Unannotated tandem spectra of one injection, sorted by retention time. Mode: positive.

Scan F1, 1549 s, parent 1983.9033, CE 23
mz,intensity
1944.626,100
544.448,86
260.558,85
219.208,85
802.447,83
308.565,80
461.264,79
1186.455,79
576.137,77
297.028,74
331.140,73
744.329,73
681.753,73
290.951,71
274.149,68
324.169,67
340.155,66
177.784,66

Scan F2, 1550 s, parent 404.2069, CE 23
mz,intensity
73.606,100
90.462,99
364.660,94
71.928,92
83.368,91
67.846,89
69.413,86
133.728,84
93.509,82
82.408,80
124.577,80
88.135,79

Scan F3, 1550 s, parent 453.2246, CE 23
mz,intensity
453.226,100
228.967,69
248.876,42
63.933,38
228.191,37
309.269,37
420.379,37
334.153,37
141.160,36
155.803,35
73.059,33
149.868,33
88.941,32

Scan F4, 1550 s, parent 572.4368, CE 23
mz,intensity
228.961,100
228.976,40
407.152,26
68.031,20
109.063,20

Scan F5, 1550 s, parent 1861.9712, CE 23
mz,intensity
202.078,100
1041.753,36
1741.797,31
1305.969,31
329.281,31
154.605,30
789.331,26
553.035,25
177.925,24

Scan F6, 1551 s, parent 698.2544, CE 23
mz,intensity
202.078,100
239.096,20
203.085,17
156.068,17
660.975,17
163.162,15
602.945,15
100.920,15
107.847,14

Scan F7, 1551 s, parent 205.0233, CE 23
mz,intensity
205.023,100
202.078,37
88.978,9
145.173,7
109.050,7

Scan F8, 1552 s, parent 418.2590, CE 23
mz,intensity
202.078,100
373.061,19
187.181,19
228.970,16
326.792,15
271.972,15
375.836,14
52.897,14

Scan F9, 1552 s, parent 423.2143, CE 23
mz,intensity
423.214,100
202.078,38
228.963,10
203.082,7
263.267,6
107.120,6
353.336,6
410.778,6
141.896,6
152.059,5

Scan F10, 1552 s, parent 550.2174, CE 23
mz,intensity
202.078,100
228.973,41
228.958,35
277.752,17
77.996,15
138.057,15

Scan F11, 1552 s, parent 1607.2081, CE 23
mz,intensity
202.078,100
1585.771,23
1402.206,22
625.489,22
763.059,19
253.288,19

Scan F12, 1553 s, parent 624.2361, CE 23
mz,intensity
202.078,100
442.958,28
228.960,25
218.793,24
203.081,22
231.118,20
169.870,20
146.889,20
191.238,19

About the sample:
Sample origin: Homo sapiens
Mass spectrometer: Thermo Orbitrap Exploris 240
Study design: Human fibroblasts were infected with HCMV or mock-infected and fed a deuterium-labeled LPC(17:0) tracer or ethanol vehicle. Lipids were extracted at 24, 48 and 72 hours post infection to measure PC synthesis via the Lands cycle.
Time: 72 hours post infection
Treatment: mock infection
Strain: HFF-hTERT fibroblasts
Material: cultured fibroblast cells
Project: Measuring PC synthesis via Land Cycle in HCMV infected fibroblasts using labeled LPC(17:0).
